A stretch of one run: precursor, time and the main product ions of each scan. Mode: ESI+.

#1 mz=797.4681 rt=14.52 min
over 50% at m/z 137.1225,263.1925.
10 to 50% at m/z 99.1252,109.1408,113.1336,123.1496,125.1642,133.1657,139.1372,149.1543,151.1328,153.1114,193.1662,245.1855,277.2061,319.2101,333.2237,345.2224,377.2454,389.2083,421.2312,607.3627,639.3888,671.4150,703.4404,735.4651,797.4648.
up to 10% at m/z 147.1760.

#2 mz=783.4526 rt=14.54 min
over 50% at m/z 137.1226,263.1921.
10 to 50% at m/z 99.1254,109.1406,123.1495,125.1642,135.1443,139.1375,149.1544,151.1329,153.1115,179.1546,193.1662,245.1852,247.1639,319.2101,331.2077,333.2232,363.2304,375.1938,407.2158,593.3474,625.3715,657.3982,689.4234,721.4490,783.4486.
up to 10% at m/z 113.1338.

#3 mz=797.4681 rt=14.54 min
over 50% at m/z 137.1225,263.1921.
10 to 50% at m/z 109.1406,113.1334,123.1493,125.1642,139.1372,149.1543,151.1330,153.1114,193.1661,277.2056,319.2090,333.2231,345.2218,377.2449,389.2073,421.2303,607.3625,639.3871,671.4136,703.4381,735.4648,797.4637.
up to 10% at m/z 99.1253,147.1755,351.2324,765.4377.

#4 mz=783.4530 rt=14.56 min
over 50% at m/z 137.1226,263.1922.
10 to 50% at m/z 99.1255,109.1407,123.1497,125.1643,135.1445,139.1376,149.1544,151.1329,153.1113,179.1550,245.1857,319.2101,331.2080,333.2236,363.2307,375.1927,407.2158,593.3475,625.3732,657.3975,689.4235,721.4493,783.4479.
up to 10% at m/z 133.1661,193.1665,247.1644.

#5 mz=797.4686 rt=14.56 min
over 50% at m/z 137.1225,263.1920.
10 to 50% at m/z 99.1254,113.1337,123.1494,125.1640,133.1657,139.1374,147.1757,149.1544,151.1328,153.1115,179.1551,193.1661,277.2053,319.2098,333.2241,345.2219,377.2439,389.2077,421.2305,607.3626,639.3876,671.4133,703.4378,735.4640,797.4639.
up to 10% at m/z 163.1646.

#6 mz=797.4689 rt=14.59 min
over 50% at m/z 137.1228,263.1923.
10 to 50% at m/z 99.1255,109.1407,113.1337,123.1497,125.1645,139.1373,147.1761,149.1546,151.1328,153.1116,163.1287,179.1549,193.1664,277.2060,333.2241,345.2227,377.2452,389.2081,421.2319,607.3633,639.3887,671.4139,703.4403,735.4655,765.4395,797.4646.

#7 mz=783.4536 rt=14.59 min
over 50% at m/z 137.1227,263.1925.
10 to 50% at m/z 99.1255,109.1407,123.1497,125.1643,135.1445,139.1375,149.1545,151.1329,153.1114,179.1547,193.1664,319.2104,331.2086,333.2231,363.2313,407.2169,593.3468,625.3737,657.3974,689.4246,721.4493,783.4492.
up to 10% at m/z 133.1658,245.1856,247.1646,375.1932.

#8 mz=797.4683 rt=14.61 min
over 50% at m/z 137.1225,263.1920.
10 to 50% at m/z 99.1255,109.1407,113.1334,123.1493,125.1642,139.1374,149.1542,151.1327,153.1114,163.1286,179.1547,193.1662,264.1957,277.2054,333.2236,345.2217,347.2372,377.2444,421.2309,607.3627,639.3870,671.4131,703.4385,735.4637,765.4381,797.4633.

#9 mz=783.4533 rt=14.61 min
over 50% at m/z 137.1226,263.1925.
10 to 50% at m/z 99.1253,109.1405,123.1496,125.1641,135.1441,139.1375,149.1542,151.1326,153.1109,179.1549,191.1512,193.1667,245.1856,319.2096,331.2085,333.2227,363.2318,375.1935,407.2159,593.3473,625.3726,657.3973,689.4230,721.4476,783.4493.
up to 10% at m/z 395.2532.

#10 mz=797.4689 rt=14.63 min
over 50% at m/z 137.1226,263.1924.
10 to 50% at m/z 99.1253,109.1407,123.1493,125.1643,139.1375,147.1758,149.1543,151.1330,153.1114,163.1286,179.1548,193.1664,264.1961,277.2054,333.2234,345.2221,347.2374,377.2444,421.2307,607.3629,639.3883,671.4142,703.4393,735.4655,765.4395,797.4644.

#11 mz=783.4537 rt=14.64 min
over 50% at m/z 137.1226,263.1921.
10 to 50% at m/z 99.1254,109.1406,123.1492,125.1638,135.1443,139.1376,149.1540,151.1327,153.1114,179.1544,193.1662,245.1868,319.2093,331.2083,333.2224,363.2293,395.2554,407.2154,593.3451,625.3707,657.3973,689.4221,721.4471,783.4478.
up to 10% at m/z 161.1492,181.1330.

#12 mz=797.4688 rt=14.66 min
over 50% at m/z 137.1228,263.1924.
10 to 50% at m/z 99.1256,109.1410,113.1338,123.1495,125.1646,139.1377,147.1760,149.1547,151.1331,153.1116,163.1291,179.1551,193.1667,277.2055,333.2247,345.2224,347.2375,377.2456,421.2311,607.3634,639.3882,671.4153,703.4396,735.4651,765.4401,797.4646.

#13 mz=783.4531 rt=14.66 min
over 50% at m/z 137.1226,263.1923.
10 to 50% at m/z 99.1254,123.1495,125.1646,135.1447,139.1378,149.1546,153.1112,179.1546,191.1505,193.1659,245.1848,319.2089,331.2077,333.2223,363.2312,375.1934,407.2173,593.3506,625.3727,657.3964,689.4230,721.4483,783.4492.
up to 10% at m/z 177.1390,183.1126,669.3600.

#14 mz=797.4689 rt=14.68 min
over 50% at m/z 137.1227,263.1926.
10 to 50% at m/z 99.1254,113.1338,123.1496,125.1645,139.1379,147.1758,149.1547,151.1330,153.1113,163.1287,179.1545,193.1663,247.1644,277.2057,333.2239,345.2225,377.2459,421.2320,537.4904,607.3618,639.3892,671.4127,703.4413,735.4636,765.4370,797.4644.

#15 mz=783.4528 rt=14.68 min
over 50% at m/z 137.1227,263.1920.
10 to 50% at m/z 99.1255,123.1494,125.1640,135.1444,139.1375,149.1542,151.1326,153.1117,179.1546,193.1667,331.2076,333.2231,363.2311,375.1946,407.2157,593.3466,625.3713,657.3961,689.4252,721.4495,783.4489.
up to 10% at m/z 161.1503,183.1128,245.1855,247.1649,669.3604.

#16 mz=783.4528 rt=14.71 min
over 50% at m/z 137.1223,263.1920.
10 to 50% at m/z 99.1256,123.1495,125.1638,135.1441,139.1376,149.1544,151.1327,153.1112,179.1545,193.1663,245.1855,247.1643,319.2099,331.2082,333.2235,363.2307,375.1934,407.2161,593.3478,625.3718,657.3970,689.4249,721.4491,783.4477.
up to 10% at m/z 133.1658,161.1497.

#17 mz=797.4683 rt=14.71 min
over 50% at m/z 137.1229,263.1920.
10 to 50% at m/z 99.1256,113.1340,123.1493,125.1647,133.1661,139.1376,147.1758,151.1333,153.1110,163.1293,179.1546,183.1118,193.1673,207.1788,245.1885,277.2058,345.2215,377.2436,421.2300,537.4893,639.3862,671.4114,703.4350,735.4642,765.4380,797.4619.

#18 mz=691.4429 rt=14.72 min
over 50% at m/z 137.1226,161.1865,179.1545,331.2082.
10 to 50% at m/z 109.1407,119.1561,123.1496,135.1442,139.1374,145.1608,149.1546,151.1694,155.1267,187.1937,197.1963,247.2001,265.2072,363.2299,577.3514,595.3611,609.3760,627.3879,673.4263.
up to 10% at m/z 167.1583,175.1617,193.1673,295.2146,403.2589.

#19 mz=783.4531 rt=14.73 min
over 50% at m/z 137.1227,263.1925.
10 to 50% at m/z 99.1254,109.1408,123.1496,125.1642,135.1442,139.1376,149.1542,151.1328,153.1113,179.1545,193.1665,331.2085,333.2232,363.2306,375.1933,407.2165,593.3475,625.3729,657.3975,689.4231,721.4489,783.4490.
up to 10% at m/z 183.1128,191.1513,245.1859,319.2097.

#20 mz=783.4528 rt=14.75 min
over 50% at m/z 137.1226,263.1919.
10 to 50% at m/z 99.1255,109.1405,123.1493,125.1640,135.1441,139.1374,149.1542,151.1329,153.1113,179.1546,193.1661,247.1636,319.2099,331.2082,333.2234,363.2307,375.1923,407.2161,593.3461,625.3711,657.3978,689.4238,721.4480,783.4484.
up to 10% at m/z 113.1334,147.1755.

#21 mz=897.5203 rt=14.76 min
over 50% at m/z 129.1571,137.1224,179.1547,263.1924,331.2083,407.2164,897.5156.
10 to 50% at m/z 109.1407,123.1493,125.1638,139.1378,149.1545,153.1116,183.1125,235.1673,281.2000,313.2013,363.2310,375.1938,391.2586,409.2678,439.2400,471.2651,489.2739,657.3981,689.4247,751.4255,833.5327.

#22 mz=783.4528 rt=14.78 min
over 50% at m/z 137.1226,263.1925.
10 to 50% at m/z 99.1253,109.1407,123.1495,125.1642,133.1657,135.1443,139.1377,149.1543,151.1327,153.1114,179.1547,183.1126,193.1662,319.2103,331.2079,333.2237,363.2310,375.1936,407.2166,593.3458,625.3737,657.3975,689.4246,721.4474,783.4479.
up to 10% at m/z 113.1336.

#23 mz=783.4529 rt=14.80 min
over 50% at m/z 137.1226,263.1920.
10 to 50% at m/z 99.1252,109.1405,123.1495,125.1641,135.1444,139.1374,149.1542,151.1329,153.1112,179.1544,193.1665,245.1848,247.1645,319.2099,331.2087,333.2243,363.2315,407.2169,593.3469,625.3721,657.3986,689.4249,721.4496,783.4485.
up to 10% at m/z 191.1506,375.1935.

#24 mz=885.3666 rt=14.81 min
over 50% at m/z 119.1563,885.3635.
10 to 50% at m/z 377.0673,689.2416.
up to 10% at m/z 313.2159,337.0413,455.1091,495.1375,571.1647,649.2106,729.2711,767.2865,807.3169.

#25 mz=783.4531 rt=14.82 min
over 50% at m/z 137.1226,263.1921.
10 to 50% at m/z 99.1253,109.1405,123.1497,125.1645,135.1439,139.1374,149.1544,151.1330,153.1112,179.1548,191.1510,193.1664,245.1853,247.1646,319.2105,331.2088,333.2231,363.2304,375.1935,407.2155,593.3474,625.3731,657.3979,689.4222,721.4482,783.4483.

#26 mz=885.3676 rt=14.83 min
over 50% at m/z 119.1564,885.3632.
10 to 50% at m/z 377.0686,649.2099,689.2403.
up to 10% at m/z 313.2150,337.0413,455.1091,495.1378,571.1650,611.1959,729.2735,767.2867,807.3177.

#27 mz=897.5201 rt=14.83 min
over 50% at m/z 127.1425,129.1571,137.1226,179.1547,263.1922,331.2080,363.2307,407.2156.
10 to 50% at m/z 109.1406,123.1495,139.1373,149.1541,153.1115,183.1118,191.1512,235.1665,281.1996,313.2010,375.1940,391.2601,409.2693,439.2409,471.2648,489.2726,657.3982,689.4208,751.4238,897.5146.

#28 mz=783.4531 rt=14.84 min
over 50% at m/z 137.1228,263.1927.
10 to 50% at m/z 99.1255,109.1410,113.1336,123.1497,125.1642,133.1660,135.1445,139.1375,149.1546,151.1330,153.1116,179.1550,193.1664,247.1646,319.2110,331.2083,333.2234,363.2312,375.1936,407.2170,593.3487,625.3730,657.3998,689.4247,721.4490,783.4485.

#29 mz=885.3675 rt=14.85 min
over 50% at m/z 119.1565,885.3649.
10 to 50% at m/z 377.0683,649.2111,689.2410.
up to 10% at m/z 313.2170,337.0407,455.1094,495.1389,571.1658,611.1968,729.2737,767.2878,807.3200.

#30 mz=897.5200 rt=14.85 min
over 50% at m/z 129.1573,137.1229,179.1546,263.1925,331.2086,363.2310,407.2169.
10 to 50% at m/z 109.1407,123.1496,127.1430,139.1375,149.1543,153.1115,183.1123,193.1664,281.1998,313.2001,375.1934,391.2600,395.2546,409.2693,439.2406,471.2652,625.3724,657.3976,689.4227,751.4213,897.5169.

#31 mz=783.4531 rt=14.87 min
over 50% at m/z 137.1226,263.1924.
10 to 50% at m/z 99.1256,109.1405,123.1495,125.1645,133.1661,135.1441,139.1376,149.1543,151.1330,153.1111,179.1546,193.1667,245.1861,247.1642,319.2099,331.2085,333.2230,363.2313,375.1943,407.2166,593.3474,625.3743,657.3979,689.4233,721.4496,783.4489.

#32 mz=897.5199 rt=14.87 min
over 50% at m/z 129.1573,137.1228,179.1547,263.1923,331.2086,363.2306,407.2161,897.5153.
10 to 50% at m/z 109.1405,123.1494,125.1637,139.1377,149.1540,151.1328,153.1115,183.1123,281.2004,313.1995,375.1932,391.2597,395.2541,409.2673,439.2406,471.2646,625.3721,657.3986,689.4228,751.4222.

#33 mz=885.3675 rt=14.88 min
over 50% at m/z 119.1564,885.3646.
10 to 50% at m/z 689.2419.
up to 10% at m/z 153.1117,263.1930,313.2129,377.0676,455.1075,495.1372,649.2096,767.2858,807.3176.

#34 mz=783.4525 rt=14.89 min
over 50% at m/z 137.1226,263.1920.
10 to 50% at m/z 99.1253,109.1406,123.1497,125.1640,135.1442,139.1373,149.1544,151.1325,153.1111,179.1547,193.1667,245.1852,331.2086,363.2314,375.1935,407.2172,523.4753,593.3455,625.3732,657.3977,689.4233,721.4498,783.4481.
up to 10% at m/z 183.1118,319.2094,333.2240.

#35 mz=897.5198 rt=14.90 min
over 50% at m/z 123.1492,129.1571,137.1225,179.1544,263.1922,331.2090,363.2312,391.2592,407.2157,897.5129.
10 to 50% at m/z 109.1405,125.1642,139.1370,149.1541,153.1114,183.1118,193.1662,235.1660,281.1992,375.1933,395.2537,409.2667,439.2401,471.2614,625.3715,657.3958,689.4227,751.4218.

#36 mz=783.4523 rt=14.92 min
over 50% at m/z 137.1225,263.1921.
10 to 50% at m/z 99.1252,109.1407,113.1331,123.1494,125.1640,139.1374,149.1541,151.1328,153.1112,179.1547,193.1665,245.1859,331.2082,363.2301,375.1935,407.2162,523.4762,593.3486,625.3720,657.3970,689.4243,721.4490,783.4482.
up to 10% at m/z 133.1661,191.1509,333.2238.

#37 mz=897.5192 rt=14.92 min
over 50% at m/z 123.1493,129.1575,137.1226,179.1547,263.1927,331.2084,363.2300,407.2159.
10 to 50% at m/z 109.1407,125.1641,139.1376,149.1545,153.1116,183.1128,245.1854,281.2001,313.2008,375.1936,391.2595,395.2529,409.2683,439.2407,471.2654,625.3718,657.3971,689.4250,751.4227,897.5164.

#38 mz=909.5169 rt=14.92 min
over 50% at m/z 847.5134.
10 to 50% at m/z 865.5235,909.5134.
up to 10% at m/z 845.5323.

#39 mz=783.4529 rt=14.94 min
over 50% at m/z 137.1227,263.1924.
10 to 50% at m/z 99.1255,123.1494,125.1641,135.1441,139.1374,149.1546,151.1327,153.1114,179.1547,331.2083,333.2245,363.2315,393.3093,407.2172,413.2760,523.4746,593.3465,625.3726,657.4009,689.4252,721.4487,783.4495.
up to 10% at m/z 113.1334,193.1662,245.1854,751.4232.

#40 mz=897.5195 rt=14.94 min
over 50% at m/z 129.1573,137.1224,179.1547,263.1926,331.2084,363.2310,407.2168.
10 to 50% at m/z 109.1405,123.1494,125.1643,139.1380,149.1543,153.1115,183.1121,193.1665,245.1853,281.1995,313.2010,375.1938,391.2595,395.2546,409.2685,439.2398,471.2661,657.3980,689.4252,751.4217,897.5165.

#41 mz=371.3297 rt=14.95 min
over 50% at m/z 129.1210.
10 to 50% at m/z 101.1398,111.1189,147.1241.
up to 10% at m/z 241.2125,259.2191.

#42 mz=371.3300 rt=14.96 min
over 50% at m/z 129.1210.
10 to 50% at m/z 101.1398,111.1189,147.1243.
up to 10% at m/z 241.2125,259.2197.

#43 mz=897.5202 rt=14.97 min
over 50% at m/z 123.1495,129.1574,137.1227,179.1550,263.1926,331.2085,363.2303,391.2599,407.2165,897.5170.
10 to 50% at m/z 109.1408,125.1642,139.1376,149.1542,153.1119,155.1265,183.1125,245.1849,281.2002,375.1940,395.2538,409.2684,439.2406,471.2646,625.3731,657.3982,689.4246,751.4241.

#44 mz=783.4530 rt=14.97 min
over 50% at m/z 263.1927,393.3091.
10 to 50% at m/z 123.1494,137.1225,139.1376,149.1544,153.1113,179.1553,331.2085,363.2306,407.2156,413.2760,523.4752,721.4492,783.4504.
up to 10% at m/z 99.1257,125.1643,135.1443,151.1329,161.1505,193.1663,301.1633,319.2100,333.2249,593.3463,625.3747,657.3982,689.4254.

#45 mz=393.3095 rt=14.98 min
over 50% at m/z 149.0815,393.3080.
10 to 50% at m/z 167.0854.
up to 10% at m/z 113.2062.

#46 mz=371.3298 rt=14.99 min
over 50% at m/z 129.1208.
10 to 50% at m/z 101.1398,111.1190,147.1241.
up to 10% at m/z 241.2127,259.2183.

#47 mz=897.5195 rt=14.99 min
over 50% at m/z 129.1571,137.1225,179.1545,263.1921,331.2077,363.2306,407.2158.
10 to 50% at m/z 109.1404,123.1493,125.1643,139.1373,149.1543,153.1109,183.1122,193.1661,245.1855,281.1988,375.1924,391.2584,395.2538,409.2677,439.2394,471.2633,625.3710,657.3973,689.4222,751.4217,897.5156.

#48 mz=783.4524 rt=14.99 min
over 50% at m/z 137.1223,263.1920,393.3083.
10 to 50% at m/z 99.1255,109.1405,113.1336,123.1497,125.1641,133.1662,135.1444,139.1376,149.1544,151.1323,153.1114,179.1546,319.2103,331.2079,363.2309,375.1925,407.2153,413.2750,523.4735,593.3454,625.3711,657.3966,689.4218,721.4498,783.4476.

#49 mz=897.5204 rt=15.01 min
over 50% at m/z 123.1494,129.1574,137.1225,179.1547,263.1922,331.2079,363.2306,407.2159.
10 to 50% at m/z 109.1404,125.1644,139.1373,149.1540,153.1113,183.1119,191.1507,235.1669,245.1852,281.1998,313.1999,375.1934,391.2587,409.2679,439.2405,471.2648,657.3983,689.4243,751.4243,897.5159.

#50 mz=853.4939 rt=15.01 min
over 50% at m/z 129.1570,263.1924,319.2094.
10 to 50% at m/z 95.1322,109.1408,123.1492,125.1278,127.1423,149.1545,179.1544,193.1660,245.1847,281.1991,301.2012,351.2318,363.1947,391.2592,395.2166,409.2674,413.2250,427.2412,445.2499,581.3492,613.3733,675.3718,707.3970,725.4079,853.4903.

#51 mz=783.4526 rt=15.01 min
over 50% at m/z 137.1223,263.1920.
10 to 50% at m/z 99.1252,123.1491,125.1636,135.1439,139.1371,149.1544,151.1324,153.1113,161.1499,179.1544,193.1663,245.1850,247.1631,331.2081,333.2238,363.2306,407.2169,523.4740,593.3450,625.3719,657.3982,689.4214,721.4461,783.4462.
up to 10% at m/z 155.1261,191.1503.

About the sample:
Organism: Streptomyces sp.
Strain: SCSIO 001680 (strain 63)
Method: positive mode LC-MS/MS
Time: 12 days
Medium: R5A
Material: culture supernatant and cell pellet extract
Study: Streptomyces sp. SCSIO 001680 associated with nudibranch
Repository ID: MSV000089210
